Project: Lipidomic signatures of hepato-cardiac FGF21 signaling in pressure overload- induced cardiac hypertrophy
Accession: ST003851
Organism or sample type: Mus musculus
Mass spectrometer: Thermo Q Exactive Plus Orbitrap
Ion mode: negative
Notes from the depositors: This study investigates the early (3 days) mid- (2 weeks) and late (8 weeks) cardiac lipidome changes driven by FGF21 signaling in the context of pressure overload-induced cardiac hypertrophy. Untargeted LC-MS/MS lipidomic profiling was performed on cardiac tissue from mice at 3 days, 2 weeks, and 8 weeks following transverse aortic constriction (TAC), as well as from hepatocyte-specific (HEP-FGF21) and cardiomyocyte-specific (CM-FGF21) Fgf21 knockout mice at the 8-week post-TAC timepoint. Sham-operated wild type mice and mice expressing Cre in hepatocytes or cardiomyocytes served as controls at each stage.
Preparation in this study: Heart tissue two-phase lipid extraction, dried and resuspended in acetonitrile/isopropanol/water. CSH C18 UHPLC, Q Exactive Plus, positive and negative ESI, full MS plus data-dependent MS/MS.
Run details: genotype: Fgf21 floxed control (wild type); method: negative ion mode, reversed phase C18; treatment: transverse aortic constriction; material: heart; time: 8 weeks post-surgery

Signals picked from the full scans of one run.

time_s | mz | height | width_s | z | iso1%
9 | 180.9722 | 9.7e4 | 4 | - | -
11 | 161.8843 | 3.4e5 | 3 | - | -
13 | 158.8848 | 2.2e5 | 6 | - | -
14 | 218.8771 | 1.4e5 | 13 | - | -
16 | 158.0809 | 2.2e5 | 6 | - | -
19 | 161.8843 | 3.8e5 | 8 | - | -
19 | 159.8836 | 2.5e5 | 16 | - | -
22 | 198.9033 | 2.8e5 | 17 | - | -
22 | 161.8927 | 3.2e5 | 7 | - | -
24 | 176.8582 | 5.9e4 | 12 | - | -
25 | 218.8771 | 1.3e5 | 10 | - | -
26 | 161.8927 | 3.3e5 | 4 | - | -
30 | 161.8928 | 3.0e5 | 4 | - | -
30 | 606.0746 | 2.1e5 | 4 | - | -
31 | 178.8554 | 3.6e5 | 9 | - | -
31 | 151.8883 | 9.3e4 | 19 | - | -
31 | 565.0479 | 9.2e4 | 11 | - | -
33 | 180.9720 | 3.5e5 | 6 | - | -
33 | 238.9316 | 1.5e5 | 8 | - | -
33 | 860.5901 | 1.2e5 | 14 | - | -
33 | 160.9726 | 1.2e5 | 15 | - | -
33 | 349.0128 | 9.6e4 | 14 | - | -
33 | 234.9290 | 9.4e4 | 19 | - | -
33 | 221.9857 | 8.1e4 | 14 | - | -
33 | 206.9877 | 6.6e4 | 18 | - | -
33 | 235.1083 | 5.9e4 | 13 | - | -
35 | 202.9387 | 3.8e5 | 13 | - | -
35 | 201.9398 | 3.7e5 | 14 | - | -
35 | 198.9408 | 3.5e5 | 13 | - | -
35 | 200.9391 | 2.6e5 | 13 | - | -
35 | 203.9400 | 2.6e5 | 14 | - | -
35 | 206.9416 | 2.3e5 | 13 | - | -
35 | 156.9797 | 2.1e5 | 13 | - | -
35 | 485.0070 | 2.0e5 | 9 | - | -
35 | 243.0781 | 2.0e5 | 8 | - | -
35 | 515.0160 | 1.4e5 | 12 | - | -
35 | 188.9970 | 8.9e4 | 8 | - | -
35 | 215.0917 | 7.6e4 | 10 | - | -
37 | 306.0767 | 1.8e5 | 14 | - | -
37 | 173.0807 | 1.8e5 | 8 | - | -
37 | 540.0538 | 1.4e5 | 17 | - | -
37 | 218.9766 | 1.3e5 | 8 | - | -
37 | 662.1023 | 8.3e4 | 13 | - | -
39 | 220.8768 | 3.5e5 | 25 | - | -
39 | 236.9298 | 1.1e5 | 14 | - | -
39 | 223.1334 | 6.9e4 | 7 | - | -
39 | 230.9880 | 6.6e4 | 19 | - | -
39 | 230.9311 | 6.3e4 | 20 | - | -
39 | 212.9972 | 6.0e4 | 29 | - | -
41 | 219.8779 | 3.8e5 | 11 | - | -
41 | 158.8848 | 3.6e5 | 24 | - | -
41 | 160.9342 | 3.2e5 | 9 | - | -
41 | 356.9145 | 3.0e5 | 7 | - | -
41 | 307.9072 | 2.5e5 | 7 | - | -
41 | 178.8872 | 2.4e5 | 9 | - | -
41 | 218.8771 | 2.0e5 | 21 | - | -
41 | 175.8876 | 1.5e5 | 11 | - | -
41 | 176.8864 | 1.4e5 | 10 | - | -
41 | 184.8629 | 1.3e5 | 19 | - | -
41 | 306.9097 | 1.3e5 | 10 | - | -
41 | 340.9405 | 1.0e5 | 8 | - | -
41 | 246.9594 | 9.8e4 | 5 | - | -
41 | 297.8784 | 9.6e4 | 8 | - | -
41 | 263.9173 | 9.3e4 | 5 | - | -
41 | 173.0293 | 9.3e4 | 13 | - | -
41 | 487.0205 | 8.0e4 | 13 | - | -
41 | 473.2826 | 7.7e4 | 12 | - | -
41 | 159.9378 | 7.5e4 | 7 | - | -
41 | 558.0644 | 7.1e4 | 18 | - | -
41 | 333.0183 | 6.7e4 | 12 | - | -
41 | 199.8636 | 6.5e4 | 14 | - | -
41 | 365.0245 | 6.4e4 | 37 | - | -
41 | 235.9304 | 6.4e4 | 18 | - | -
41 | 451.0392 | 6.3e4 | 18 | - | -
43 | 216.8530 | 3.2e5 | 37 | - | -
43 | 192.9578 | 1.6e5 | 11 | - | -
43 | 240.9110 | 1.6e5 | 20 | - | -
43 | 274.8959 | 1.5e5 | 23 | - | -
43 | 306.9394 | 1.1e5 | 8 | - | -
43 | 259.9008 | 1.1e5 | 22 | - | -
43 | 324.8976 | 8.5e4 | 12 | - | -
43 | 243.1599 | 7.5e4 | 6 | - | -
44 | 198.8635 | 3.0e5 | 37 | - | -
44 | 217.8532 | 6.9e4 | 22 | - | -
45 | 471.0555 | 3.2e5 | 3 | - | -
45 | 469.0546 | 2.4e5 | 3 | - | -
45 | 468.0564 | 1.8e5 | 3 | - | -
45 | 237.1124 | 1.6e5 | 7 | - | -
45 | 176.8580 | 1.1e5 | 9 | - | -
46 | 239.0669 | 3.2e5 | 3 | - | -
46 | 207.1381 | 9.1e4 | 4 | - | -
46 | 187.1328 | 7.7e4 | 11 | - | -
46 | 302.8651 | 7.3e4 | 19 | - | -
46 | 177.9074 | 7.2e4 | 14 | - | -
46 | 243.9087 | 6.2e4 | 11 | - | -
46 | 305.0229 | 5.9e4 | 18 | - | -
47 | 248.8255 | 3.1e5 | 20 | - | -
47 | 243.1962 | 2.3e5 | 4 | - | -
48 | 666.0600 | 2.8e5 | 4 | - | -
48 | 197.8556 | 9.1e4 | 20 | - | -
